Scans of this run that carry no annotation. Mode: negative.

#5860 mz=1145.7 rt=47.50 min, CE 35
strong (>30%): 1041.2 1099.0
medium (5-30%): 857.5 941.9 1077.1 1080.5 1081.4 1098.0 1118.0
weak (<5%): 735.6 796.0 823.3 867.0 871.3 911.3 1048.5 1107.5 1125.6

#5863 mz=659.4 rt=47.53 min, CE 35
strong (>30%): 599.3 600.4

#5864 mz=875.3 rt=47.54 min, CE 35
strong (>30%): 727.8 828.9
medium (5-30%): 625.7 668.1 710.1 828.1

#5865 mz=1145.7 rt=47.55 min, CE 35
strong (>30%): 1041.2 1098.7
medium (5-30%): 529.7 870.1 872.3 888.8 968.6 1040.5 1076.4 1077.2 1081.4 1099.4 1109.2 1124.7
weak (<5%): 560.9 937.9 970.8 1030.2 1058.6 1097.1 1107.4 1112.3

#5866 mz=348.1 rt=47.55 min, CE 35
strong (>30%): 207.0 290.8 304.0
medium (5-30%): 208.0 305.0

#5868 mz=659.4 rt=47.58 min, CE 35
strong (>30%): 599.3 600.3
weak (<5%): 589.9

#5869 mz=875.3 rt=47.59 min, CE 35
strong (>30%): 727.8 828.8
medium (5-30%): 668.1 710.0 828.2
weak (<5%): 625.7

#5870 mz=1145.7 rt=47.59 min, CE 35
strong (>30%): 1041.2
medium (5-30%): 833.2 857.5 864.8 1078.5 1081.3 1089.6 1098.0 1098.9 1127.9
weak (<5%): 704.6 1021.8 1043.3 1060.5 1100.2 1113.8

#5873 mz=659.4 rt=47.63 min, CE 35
strong (>30%): 599.3 600.3
weak (<5%): 613.2

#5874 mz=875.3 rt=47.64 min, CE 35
strong (>30%): 727.8 828.7
medium (5-30%): 668.2 709.9
weak (<5%): 625.7

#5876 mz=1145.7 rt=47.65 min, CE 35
strong (>30%): 1041.2 1099.1
medium (5-30%): 872.6 918.1 1079.8 1081.5 1097.6 1112.6 1120.3 1129.0
weak (<5%): 870.4 882.1 920.9 951.8 983.6 1025.7 1057.3 1075.8 1101.2 1101.9

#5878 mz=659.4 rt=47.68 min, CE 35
strong (>30%): 599.3 600.4
weak (<5%): 589.9

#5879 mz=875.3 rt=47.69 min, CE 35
strong (>30%): 727.8 828.7
medium (5-30%): 668.2 709.9 828.0

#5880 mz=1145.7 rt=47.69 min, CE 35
strong (>30%): 1041.1 1099.1
medium (5-30%): 903.6 1021.7 1081.5 1098.3 1099.8
weak (<5%): 857.6 897.0 924.7 983.6 1007.0 1078.0 1126.8 1146.0

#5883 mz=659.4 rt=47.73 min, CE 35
strong (>30%): 599.3 600.3
weak (<5%): 615.2

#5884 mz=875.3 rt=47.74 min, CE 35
strong (>30%): 727.9 828.7
medium (5-30%): 668.1 710.0 727.3

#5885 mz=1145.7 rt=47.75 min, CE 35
strong (>30%): 1041.1
medium (5-30%): 781.2 1020.1 1041.7 1079.1 1080.6 1081.4 1098.4 1099.0 1102.0 1108.8
weak (<5%): 778.6 808.6 856.8 1058.8 1079.7 1082.2 1085.8 1097.5 1105.5 1116.4 1125.2

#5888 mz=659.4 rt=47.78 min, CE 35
strong (>30%): 599.3 600.4

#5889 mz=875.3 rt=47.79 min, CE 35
strong (>30%): 727.9 828.9
medium (5-30%): 668.2 710.0 727.3 828.2
weak (<5%): 625.7

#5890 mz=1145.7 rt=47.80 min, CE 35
strong (>30%): 1041.2
medium (5-30%): 857.3 1047.2 1075.5 1081.5 1098.2 1098.9 1099.5
weak (<5%): 873.6 894.4 1060.6

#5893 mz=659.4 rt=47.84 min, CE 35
strong (>30%): 599.3 600.4
weak (<5%): 615.2

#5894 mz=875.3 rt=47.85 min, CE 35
strong (>30%): 727.8 828.7
medium (5-30%): 668.1 710.0
weak (<5%): 625.7

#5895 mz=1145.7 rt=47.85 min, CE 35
strong (>30%): 1041.1 1098.7
medium (5-30%): 736.3 854.4 1007.4 1081.3 1083.9 1097.7 1099.9 1126.4
weak (<5%): 871.3 1014.6 1041.8 1070.5

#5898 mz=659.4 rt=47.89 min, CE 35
strong (>30%): 599.3 600.3

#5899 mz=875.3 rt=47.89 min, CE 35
strong (>30%): 727.9 828.7
medium (5-30%): 625.7 668.1 709.9 727.3 827.9

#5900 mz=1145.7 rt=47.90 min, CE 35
strong (>30%): 1040.9 1041.5 1081.4
medium (5-30%): 530.9 857.2 867.8 1034.9 1046.0 1078.3 1097.6 1099.0 1106.8 1113.0
weak (<5%): 1006.0 1050.2 1054.3 1075.7 1098.3 1107.5 1110.2 1126.2 1129.6

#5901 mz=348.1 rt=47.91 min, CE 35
strong (>30%): 207.0 290.8 304.1
medium (5-30%): 305.0
weak (<5%): 208.0

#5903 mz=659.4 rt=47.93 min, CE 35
strong (>30%): 599.3 600.3

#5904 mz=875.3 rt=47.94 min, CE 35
strong (>30%): 727.8 828.9
medium (5-30%): 668.2 710.0 828.3
weak (<5%): 626.1

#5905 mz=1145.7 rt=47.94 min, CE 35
strong (>30%): 1041.3 1098.7
medium (5-30%): 363.1 596.2 1056.2 1061.0 1081.3 1097.7 1101.1 1126.2
weak (<5%): 1053.4 1082.1 1087.8 1099.4 1108.6

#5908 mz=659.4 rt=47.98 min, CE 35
strong (>30%): 599.3
medium (5-30%): 600.3

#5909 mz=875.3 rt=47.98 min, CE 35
strong (>30%): 727.8 828.7
medium (5-30%): 668.1 710.0
weak (<5%): 625.4

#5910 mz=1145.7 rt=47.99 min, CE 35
strong (>30%): 1041.1
medium (5-30%): 370.3 882.5 1004.0 1006.6 1081.2 1097.9 1099.0 1100.3
weak (<5%): 901.5 1038.1 1127.2

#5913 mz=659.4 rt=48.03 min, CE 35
strong (>30%): 599.3 600.3

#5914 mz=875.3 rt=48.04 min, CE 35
strong (>30%): 727.8 828.7
medium (5-30%): 668.1 709.9
weak (<5%): 625.8

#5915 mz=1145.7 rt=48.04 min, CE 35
strong (>30%): 1041.3
medium (5-30%): 1076.6 1081.3 1097.7 1098.7 1099.4 1126.4
weak (<5%): 461.1 631.3 652.4 829.4 1077.3

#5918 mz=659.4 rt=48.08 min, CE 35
strong (>30%): 599.3 600.3

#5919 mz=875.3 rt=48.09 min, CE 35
strong (>30%): 727.8 828.8
medium (5-30%): 668.0 710.0
weak (<5%): 625.8

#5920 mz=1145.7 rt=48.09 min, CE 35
strong (>30%): 1041.2 1098.9
medium (5-30%): 761.2 857.3 1076.0 1081.5 1108.4 1113.8 1127.5
weak (<5%): 936.8 992.8 1052.7 1075.1 1104.9 1122.1

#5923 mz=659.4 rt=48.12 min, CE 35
strong (>30%): 599.3 600.3

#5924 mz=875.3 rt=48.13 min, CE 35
strong (>30%): 727.8 828.7
medium (5-30%): 668.2 709.9
weak (<5%): 625.7

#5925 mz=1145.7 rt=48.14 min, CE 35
strong (>30%): 1041.1 1081.4 1099.1
medium (5-30%): 813.8 889.3 993.5 1041.8 1053.6 1069.1 1077.2 1098.3 1125.2
weak (<5%): 750.0 857.6 914.4 922.3 1008.3 1052.4 1079.1 1083.6 1088.6 1101.5

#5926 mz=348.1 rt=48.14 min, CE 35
strong (>30%): 206.9 290.9 304.0
medium (5-30%): 305.0
weak (<5%): 208.0 278.9

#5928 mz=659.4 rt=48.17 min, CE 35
strong (>30%): 599.3 600.3

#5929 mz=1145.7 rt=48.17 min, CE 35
strong (>30%): 1041.1
medium (5-30%): 1041.7 1051.4 1081.1 1097.7 1098.6 1101.8 1103.0 1122.9
weak (<5%): 530.9 631.4 857.5 1035.8 1053.0 1075.1 1106.3 1129.3

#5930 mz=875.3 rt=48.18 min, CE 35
strong (>30%): 727.9 828.7
medium (5-30%): 668.2 710.0 727.3
weak (<5%): 625.9

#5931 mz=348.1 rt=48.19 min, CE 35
strong (>30%): 207.0 290.8 304.0
medium (5-30%): 208.1 305.1

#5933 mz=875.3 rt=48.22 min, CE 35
strong (>30%): 727.9 828.7
medium (5-30%): 668.2 709.9
weak (<5%): 625.7

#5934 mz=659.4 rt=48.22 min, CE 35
strong (>30%): 599.3 600.4

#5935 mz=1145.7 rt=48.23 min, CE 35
strong (>30%): 1041.0
medium (5-30%): 857.2 962.6 981.8 1041.8 1068.2 1075.3 1079.2 1081.4 1094.7 1097.7 1098.6 1099.2 1120.6 1125.5
weak (<5%): 891.3 938.7 1076.5 1124.0

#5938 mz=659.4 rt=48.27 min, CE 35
strong (>30%): 599.2 600.2
weak (<5%): 589.8 613.1

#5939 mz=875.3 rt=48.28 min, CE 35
strong (>30%): 727.8 828.9
medium (5-30%): 625.6 668.2 710.0 828.2

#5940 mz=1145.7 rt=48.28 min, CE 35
strong (>30%): 1041.3 1081.5
medium (5-30%): 1079.5 1083.1 1098.9 1099.7
weak (<5%): 847.4 857.1 960.0 1006.5 1009.0 1097.7 1107.0

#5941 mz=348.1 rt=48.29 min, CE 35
strong (>30%): 207.0 290.9 304.0
medium (5-30%): 305.1
weak (<5%): 208.0

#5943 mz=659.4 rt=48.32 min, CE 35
strong (>30%): 599.3 600.4

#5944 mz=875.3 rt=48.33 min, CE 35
strong (>30%): 727.8 828.7
medium (5-30%): 625.7 668.2 710.0

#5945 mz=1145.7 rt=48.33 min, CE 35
strong (>30%): 1041.2 1099.0
medium (5-30%): 810.0 857.6 890.5 992.3 1052.7 1054.1 1081.4 1087.0 1098.3 1100.1 1101.9 1125.1
weak (<5%): 631.0 739.5 856.8 870.4 1008.1 1101.3 1118.3

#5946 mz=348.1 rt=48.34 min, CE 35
strong (>30%): 207.0 290.9 304.0
medium (5-30%): 305.1
weak (<5%): 208.1

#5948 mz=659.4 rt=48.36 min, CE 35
strong (>30%): 599.3 600.4

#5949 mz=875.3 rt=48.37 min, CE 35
strong (>30%): 727.9 828.8
medium (5-30%): 668.1 710.1 828.2
weak (<5%): 625.7

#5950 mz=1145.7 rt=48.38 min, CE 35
strong (>30%): 1041.3 1098.8
medium (5-30%): 857.4 1081.2 1099.5
weak (<5%): 782.3 1014.6 1018.4 1081.8 1097.5

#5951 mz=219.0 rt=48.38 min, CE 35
strong (>30%): 160.8
medium (5-30%): 161.9
weak (<5%): 174.9

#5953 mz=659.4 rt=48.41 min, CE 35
strong (>30%): 599.3 600.3
